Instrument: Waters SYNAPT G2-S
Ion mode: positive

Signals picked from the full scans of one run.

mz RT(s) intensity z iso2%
986.173 361 2.3e4 - -
1178.454 361 2.3e4 - -
1177.705 361 2.0e4 - -
1109.255 361 1.9e4 - -
1109.082 361 1.6e4 - -
1098.897 361 1.5e4 - -
1102.615 361 1.5e4 - -
1107.901 361 1.5e4 - -
1180.330 361 1.3e4 - -
1171.709 361 1.3e4 - -
1040.872 364 6.4e4 - -
1166.153 364 3.7e4 - -
1171.075 364 2.6e4 - -
1049.693 364 1.8e4 - -
1169.577 365 4.6e4 - -
1039.748 365 3.5e4 - -
1181.579 365 3.3e4 - -
1181.648 365 3.3e4 - -
1108.135 365 2.3e4 - -
985.647 366 4.7e4 - -
1112.384 366 4.4e4 - -
995.389 366 3.4e4 - -
982.322 366 3.3e4 - -
1097.891 366 3.2e4 - -
1181.959 366 2.7e4 - -
1177.526 366 1.8e4 - -
1039.898 366 1.8e4 - -
1182.024 367 3.2e4 - -
1108.440 367 1.6e4 - -
1108.260 367 1.3e4 - -
1176.333 367 1.1e4 - -
1181.945 368 3.3e4 - -
1050.582 368 2.9e4 - -
995.280 368 2.1e4 - -
1188.527 368 8.7e3 - -
1112.475 369 4.4e4 - -
1050.405 369 3.4e4 3 -
1176.138 369 2.6e4 - -
984.574 369 2.1e4 - -
1120.847 369 1.8e4 - -
